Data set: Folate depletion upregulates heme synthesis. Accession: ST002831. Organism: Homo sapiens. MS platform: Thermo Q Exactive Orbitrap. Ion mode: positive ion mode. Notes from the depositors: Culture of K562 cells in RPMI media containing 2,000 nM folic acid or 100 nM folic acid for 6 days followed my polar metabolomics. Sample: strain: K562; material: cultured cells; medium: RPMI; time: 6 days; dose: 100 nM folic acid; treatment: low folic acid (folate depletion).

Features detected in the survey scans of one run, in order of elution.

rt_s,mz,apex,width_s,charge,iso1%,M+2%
360,200.165,1.7e5,124,-,-,-
360,261.121,1.4e5,37,-,-,-
360,233.077,1.0e5,17,-,-,-
362,312.069,2.2e5,26,-,-,-
362,174.080,1.8e5,54,-,-,-
362,214.180,1.2e5,57,-,-,-
362,258.097,1.1e5,33,-,-,-
362,117.070,1.1e5,35,-,-,-
364,231.061,2.4e5,17,-,-,-
364,281.134,2.4e5,24,-,-,-
364,172.080,2.3e5,74,-,-,-
364,321.129,1.7e5,17,-,-,-
364,155.107,1.1e5,70,-,-,-
364,323.145,1.0e5,13,-,-,-
364,334.125,1.0e5,15,-,-,-
367,195.077,2.2e5,24,-,-,-
367,119.086,1.3e5,39,-,-,-
367,335.145,1.1e5,28,-,-,-
367,420.332,1.1e5,61,-,-,-
367,340.268,1.0e5,35,-,-,-
367,203.184,9.9e4,59,-,-,-
367,251.047,9.8e4,9,-,-,-
369,339.117,2.0e5,17,-,-,-
369,377.146,1.7e5,11,-,-,-
369,276.119,1.6e5,13,-,-,-
369,113.035,1.3e5,15,-,-,-
369,315.082,1.1e5,26,-,-,-
369,187.127,1.0e5,61,-,-,-
371,213.087,1.4e6,24,-,-,-
371,322.107,4.8e5,13,-,-,-
371,227.079,4.4e5,20,-,-,-
371,146.060,3.3e5,22,-,-,-
371,243.053,2.5e5,17,-,-,-
371,159.092,2.2e5,17,-,-,-
371,292.114,2.0e5,15,-,-,-
371,852.179,1.8e5,17,-,-,-
371,132.081,1.5e5,17,-,-,-
371,144.081,1.4e5,20,-,-,-
371,311.085,1.4e5,17,-,-,-
371,150.052,1.3e5,9,-,-,-
371,425.128,1.3e5,15,-,-,-
371,167.082,1.2e5,85,-,-,-
371,420.320,1.2e5,83,-,-,-
371,300.119,1.1e5,31,-,-,-
371,87.026,1.1e5,17,-,-,-
371,283.140,1.0e5,15,-,-,-
373,275.124,1.2e6,26,1,11,-
373,126.019,1.1e6,37,-,-,-
373,201.051,9.7e5,48,1,10,-
373,199.108,9.5e5,20,-,-,-
373,156.072,9.3e5,20,-,-,-
373,207.077,8.9e5,17,-,-,-
373,216.134,7.9e5,22,-,-,-
373,246.097,4.3e5,24,-,-,-
373,138.049,3.5e5,17,-,-,-
373,269.054,2.8e5,20,-,-,-
373,118.065,1.3e5,17,-,-,-
373,249.061,1.2e5,24,-,-,-
373,232.118,1.1e5,22,-,-,-
373,382.135,1.1e5,31,-,-,-
373,224.064,1.1e5,9,-,-,-
373,204.100,1.1e5,11,-,-,-
373,137.035,1.0e5,11,-,-,-
373,178.134,9.9e4,17,-,-,-
375,274.090,3.6e5,20,-,-,-
375,158.081,2.9e5,54,-,-,-
375,250.051,2.3e5,37,-,-,-
375,364.124,1.9e5,22,-,-,-
375,183.040,1.9e5,57,-,-,-
375,369.080,1.7e5,20,-,-,-
375,150.053,1.5e5,15,-,-,-
375,142.098,1.4e5,20,-,-,-
375,229.099,1.3e5,15,-,-,-
375,307.077,1.3e5,13,-,-,-
375,216.098,1.2e5,15,-,-,-
375,214.108,1.2e5,26,-,-,-
377,199.181,3.0e5,288,-,-,-
377,158.093,2.1e5,22,-,-,-
377,194.023,1.3e5,15,-,-,-
380,234.077,4.8e5,39,-,-,-
380,156.077,4.1e5,35,-,-,-
380,182.191,3.3e5,28,-,-,-
380,90.055,1.2e5,20,-,-,-
380,74.060,1.1e5,20,-,-,-
382,168.077,1.1e6,24,1,8,-
382,335.106,1.0e6,24,1,17,-
382,339.264,3.9e5,113,-,-,-
382,72.081,2.1e5,76,-,-,-
382,206.054,1.5e5,13,-,-,-
384,185.165,1.3e5,22,-,-,-
384,121.069,1.0e5,20,-,-,-
384,211.181,9.8e4,33,-,-,-
384,687.216,9.6e4,13,-,-,-
384,229.130,9.4e4,9,-,-,-
386,358.113,3.2e5,41,-,-,-
386,144.982,2.6e5,152,-,-,-
386,128.954,2.1e5,17,-,-,-
386,112.112,1.3e5,35,-,-,-
386,299.124,1.2e5,35,-,-,-
386,226.082,9.6e4,26,-,-,-
388,217.082,1.1e6,20,1,9,-
388,129.139,4.1e5,59,-,-,-
388,198.088,2.4e5,20,-,-,-
388,601.335,1.9e5,13,1,34,-
388,130.061,1.7e5,9,-,-,-
388,155.057,1.6e5,13,-,-,-
388,181.029,1.5e5,20,-,-,-
388,123.041,1.1e5,59,-,-,-
388,98.975,1.1e5,22,-,-,-
388,112.051,1.0e5,15,-,-,-
391,140.002,2.6e5,26,-,-,-
391,282.119,2.5e5,17,-,-,-
391,236.077,2.3e5,22,-,-,-
391,331.150,2.0e5,11,-,-,-
391,214.119,2.0e5,15,-,-,-
391,253.139,1.9e5,9,-,-,-
391,238.082,1.8e5,37,-,-,-
391,99.044,1.8e5,11,-,-,-
391,270.218,1.6e5,26,-,-,-
391,124.025,1.3e5,17,-,-,-
391,331.064,1.1e5,15,-,-,-
391,294.070,1.1e5,11,-,-,-
393,370.077,9.7e5,11,-,-,-
393,123.055,8.4e5,15,-,-,-
393,310.113,5.6e5,11,-,-,-
393,233.077,5.4e5,11,-,-,-
393,233.059,5.3e5,11,-,-,-
393,255.109,3.5e5,7,-,-,-
393,115.123,3.5e5,83,-,-,-
393,270.109,2.3e5,24,-,-,-
393,160.061,1.8e5,30,-,-,-
393,213.051,1.7e5,11,-,-,-
395,293.074,1.5e6,11,-,-,-
395,172.024,1.4e6,9,-,-,-
395,188.056,1.3e6,13,-,-,-
395,403.098,9.1e5,11,-,-,-
395,200.056,8.4e5,13,-,-,-
395,329.098,8.2e5,11,-,-,-
395,215.066,8.1e5,13,-,-,-
395,211.072,8.1e5,11,-,-,-
395,259.093,8.0e5,13,-,-,-
395,303.082,7.6e5,11,-,-,-
395,154.050,7.2e5,11,-,-,-
395,199.072,6.9e5,11,-,-,-
395,243.098,6.1e5,19,-,-,-
395,268.103,6.1e5,13,-,-,-
395,226.071,6.0e5,32,-,-,-
395,386.072,5.9e5,13,-,-,-
395,301.103,5.8e5,13,-,-,-
395,212.056,5.7e5,13,-,-,-
395,216.051,5.5e5,15,-,-,-
395,178.071,5.4e5,11,-,-,-
395,315.082,5.0e5,13,-,-,-
395,305.098,4.9e5,11,-,-,-
395,191.067,4.8e5,9,-,-,-
395,408.054,4.8e5,11,-,-,-
395,197.056,4.6e5,11,-,-,-
395,269.077,4.5e5,13,-,-,-
395,256.082,4.4e5,11,-,-,-
395,431.130,4.4e5,9,-,-,-
395,244.080,4.3e5,87,-,-,-
395,248.113,4.2e5,9,-,-,-
395,286.104,3.6e5,17,-,-,-
395,327.083,3.6e5,13,-,-,-
395,373.014,3.5e5,11,-,-,-
395,84.045,3.4e5,13,-,-,-
395,288.071,3.3e5,26,-,-,-
395,266.114,3.1e5,11,-,-,-
395,262.092,3.1e5,54,-,-,-
395,154.014,3.1e5,17,-,-,-
395,315.119,3.1e5,9,-,-,-
395,285.072,2.9e5,30,-,-,-
395,302.087,2.7e5,15,-,-,-
395,212.103,2.5e5,11,-,-,-
395,309.048,2.5e5,11,-,-,-
395,270.061,2.3e5,19,-,-,-
395,144.066,2.1e5,17,-,-,-
395,303.119,2.1e5,13,-,-,-
395,167.045,2.1e5,43,-,-,-
395,257.113,1.9e5,9,-,-,-
395,348.093,1.8e5,15,-,-,-
395,225.051,1.6e5,24,-,-,-
395,261.072,1.5e5,9,-,-,-
395,350.108,1.4e5,9,-,-,-
395,319.114,1.2e5,9,-,-,-
395,100.039,1.2e5,70,-,-,-
395,246.109,1.2e5,15,-,-,-
395,312.120,1.0e5,9,-,-,-
397,228.051,9.6e5,11,-,-,-
397,376.087,9.2e5,9,-,-,-
397,229.082,8.7e5,13,-,-,-
397,257.077,8.5e5,11,-,-,-
397,258.061,8.4e5,17,-,-,-
397,113.035,7.6e5,9,-,-,-
397,214.083,7.6e5,11,-,-,-
397,220.082,7.3e5,37,-,-,-
397,234.061,7.2e5,9,-,-,-
397,460.145,6.9e5,9,-,-,-
397,290.087,5.9e5,15,-,-,-
397,358.077,5.8e5,17,-,-,-
397,478.102,5.3e5,9,-,-,-
397,404.119,4.6e5,9,-,-,-
397,287.088,4.5e5,35,-,-,-
397,297.024,4.5e5,9,-,-,-
397,252.071,4.3e5,9,-,-,-
397,359.060,4.2e5,11,-,-,-
397,402.140,4.0e5,9,-,-,-
397,387.103,3.8e5,11,-,-,-
397,418.098,3.6e5,9,-,-,-
397,182.045,3.6e5,15,-,-,-
397,292.066,3.5e5,11,-,-,-
397,255.061,3.2e5,19,-,-,-
397,125.035,3.1e5,6,-,-,-
397,328.066,3.0e5,13,-,-,-
397,317.050,2.9e5,24,-,-,-
397,342.082,2.9e5,19,-,-,-
397,111.008,2.8e5,11,-,-,-
397,168.029,2.8e5,19,-,-,-
397,355.075,2.7e5,11,-,-,-
397,309.109,2.6e5,9,-,-,-
397,411.125,2.6e5,9,-,-,-
397,320.098,2.6e5,17,-,-,-
397,241.082,2.6e5,19,-,-,-
397,174.076,2.4e5,22,-,-,-
397,272.089,2.3e5,9,-,-,-
397,266.087,2.3e5,11,-,-,-
397,208.072,2.2e5,11,-,-,-
397,360.093,2.2e5,11,-,-,-
397,292.103,2.1e5,19,-,-,-
397,318.082,2.1e5,13,-,-,-
397,119.082,2.0e5,28,-,-,-
397,366.103,2.0e5,30,-,-,-
397,244.093,2.0e5,17,-,-,-
397,304.103,2.0e5,9,-,-,-
397,347.108,1.9e5,15,-,-,-
397,241.034,1.9e5,11,-,-,-
397,153.018,1.9e5,9,-,-,-
397,280.103,1.8e5,17,-,-,-
397,384.140,1.8e5,9,-,-,-
397,176.038,1.8e5,11,-,-,-
397,324.092,1.7e5,15,-,-,-
397,235.093,1.7e5,9,-,-,-
397,389.119,1.7e5,11,-,-,-
397,364.088,1.7e5,13,-,-,-
397,273.108,1.7e5,13,-,-,-
397,86.060,1.7e5,41,-,-,-
397,316.066,1.7e5,24,-,-,-
397,181.061,1.7e5,20,-,-,-
397,274.055,1.6e5,13,-,-,-
397,304.066,1.6e5,32,-,-,-
397,341.061,1.6e5,9,-,-,-
397,243.061,1.5e5,24,-,-,-
397,193.061,1.4e5,15,-,-,-
397,446.092,1.3e5,9,-,-,-
397,152.034,1.3e5,13,-,-,-
397,358.125,1.1e5,9,-,-,-
399,190.108,1.3e6,41,1,10,-
399,402.103,9.2e5,13,-,-,-
399,184.108,8.6e5,22,-,-,-
399,139.050,7.8e5,15,-,-,-
399,299.087,7.2e5,17,-,-,-
399,394.098,6.9e5,13,-,-,-
399,193.022,6.2e5,9,-,-,-
399,273.072,4.2e5,32,-,-,-
399,373.088,4.2e5,11,-,-,-
399,339.103,3.9e5,11,-,-,-
399,276.071,3.7e5,17,-,-,-
399,401.119,3.7e5,15,-,-,-
399,462.125,3.5e5,13,-,-,-
399,134.081,3.1e5,13,-,-,-
399,476.104,3.0e5,11,-,-,-
399,138.076,3.0e5,11,-,-,-
399,255.050,2.7e5,11,-,-,-
399,462.089,2.4e5,9,-,-,-
399,187.024,2.1e5,11,-,-,-
399,221.077,2.1e5,15,-,-,-
399,582.131,2.0e5,9,-,-,-
399,424.109,1.9e5,11,-,-,-
399,331.002,1.9e5,127,-,-,-
399,300.071,1.8e5,26,-,-,-
399,313.103,1.7e5,22,-,-,-
399,141.030,1.6e5,17,-,-,-
399,203.067,1.6e5,22,-,-,-
399,344.098,1.5e5,17,-,-,-
399,88.076,1.4e5,39,-,-,-
399,734.570,1.4e5,33,-,-,-
399,114.055,1.4e5,13,-,-,-
399,314.049,1.4e5,9,-,-,-
399,417.114,1.3e5,11,-,-,-
401,357.045,1.4e6,13,1,15,-
401,356.061,1.0e6,15,-,-,-
401,143.034,7.4e5,15,-,-,-
401,232.108,5.5e5,17,-,-,-
401,434.093,3.4e5,13,-,-,-
401,345.046,3.0e5,11,-,-,-
401,362.072,2.8e5,15,-,-,-
401,249.108,2.8e5,32,-,-,-
401,317.098,2.7e5,24,-,-,-
401,246.061,2.5e5,39,-,-,-
401,399.054,2.5e5,9,-,-,-
401,137.071,2.4e5,17,-,-,-
401,359.109,2.4e5,17,-,-,-
401,268.013,2.3e5,11,-,-,-
401,275.075,2.2e5,13,-,-,-
401,297.072,2.1e5,19,-,-,-
401,298.055,2.1e5,15,-,-,-
401,221.113,2.1e5,15,-,-,-
401,312.070,2.0e5,19,-,-,-
401,475.120,1.6e5,11,-,-,-
401,159.029,1.6e5,11,-,-,-
401,147.077,1.4e5,15,-,-,-
401,249.006,1.4e5,11,-,-,-
401,187.044,9.6e4,13,-,-,-
401,287.124,9.5e4,13,-,-,-
403,158.045,1.3e6,15,-,-,-
403,289.103,8.9e5,19,1,12,-
403,417.067,8.7e5,11,-,-,-
403,171.029,7.3e5,15,-,-,-
403,233.003,6.9e5,17,-,-,-
403,379.027,6.2e5,11,-,-,-
403,378.043,5.3e5,13,-,-,-
403,338.051,4.5e5,15,-,-,-
403,206.066,3.9e5,17,-,-,-
403,439.049,3.5e5,11,-,-,-
403,261.145,3.2e5,13,-,-,-
403,139.003,3.2e5,13,-,-,-
403,202.035,3.0e5,15,-,-,-
403,282.082,2.9e5,19,-,-,-
403,415.018,2.5e5,9,-,-,-
403,226.033,2.1e5,13,-,-,-
403,420.114,2.0e5,17,-,-,-
403,261.121,1.6e5,30,-,-,-
403,231.995,1.3e5,9,-,-,-
403,113.023,1.2e5,13,-,-,-
403,220.046,1.2e5,13,-,-,-
403,267.060,1.2e5,17,-,-,-
403,305.134,1.0e5,22,-,-,-
403,332.098,9.4e4,30,-,-,-
405,308.061,3.6e5,10,-,-,-
406,230.066,1.0e6,17,1,10,-
406,225.040,9.8e5,22,1,11,-
406,227.064,6.7e5,13,-,-,-
406,311.086,5.1e5,15,-,-,-
406,204.087,5.1e5,26,-,-,-
406,260.075,3.5e5,37,-,-,-
406,254.064,3.2e5,19,-,-,-
406,287.038,3.1e5,13,-,-,-
406,366.043,2.7e5,13,-,-,-
406,203.139,2.3e5,13,-,-,-
406,180.030,2.3e5,17,-,-,-
406,242.030,2.2e5,13,-,-,-
406,410.093,1.6e5,19,-,-,-
406,214.119,1.5e5,19,-,-,-
406,136.003,1.3e5,9,-,-,-
406,782.569,1.2e5,24,-,-,-
406,223.093,1.1e5,9,-,-,-
406,249.061,1.1e5,13,-,-,-
408,344.061,1.5e6,28,1,16,-
408,205.082,1.2e6,19,-,-,-
408,191.103,7.9e5,15,-,-,-
408,184.024,6.6e5,13,-,-,-
408,281.063,2.9e5,22,-,-,-
408,102.128,2.0e5,19,-,-,-
408,367.075,2.0e5,17,-,-,-
408,284.075,1.9e5,17,-,-,-
408,139.123,1.6e5,35,-,-,-
408,307.093,1.5e5,13,-,-,-
410,345.093,6.7e5,17,1,15,-
410,146.045,4.8e5,15,-,-,-
410,208.025,4.3e5,15,-,-,-
410,196.061,3.5e5,15,-,-,-
410,202.119,2.1e5,24,-,-,-
410,250.140,2.0e5,13,-,-,-
410,259.056,1.9e5,22,-,-,-
410,131.045,1.7e5,11,-,-,-
410,224.017,1.4e5,11,-,-,-
410,252.108,1.3e5,15,-,-,-
410,169.061,1.2e5,26,-,-,-
410,273.108,1.1e5,22,-,-,-
410,195.123,9.4e4,13,-,-,-
412,271.045,9.8e5,13,-,-,-
412,311.038,8.6e5,15,1,12,-
412,199.083,7.0e5,17,-,-,-
412,194.049,6.1e5,33,-,-,-
412,306.082,5.4e5,17,-,-,-
412,314.031,5.1e5,15,-,-,-
412,247.043,5.1e5,13,-,-,-
412,158.118,3.4e5,15,-,-,-
412,143.045,3.0e5,11,-,-,-
412,216.098,2.2e5,20,-,-,-
412,362.109,1.9e5,20,-,-,-
412,239.019,1.9e5,13,-,-,-
412,126.055,1.8e5,28,-,-,-
412,331.114,1.7e5,28,-,-,-
412,118.123,1.6e5,17,-,-,-
412,172.044,1.5e5,11,-,-,-
412,423.104,1.5e5,11,-,-,-
412,179.043,1.3e5,9,-,-,-
412,388.086,1.2e5,17,-,-,-
412,330.005,1.2e5,9,-,-,-
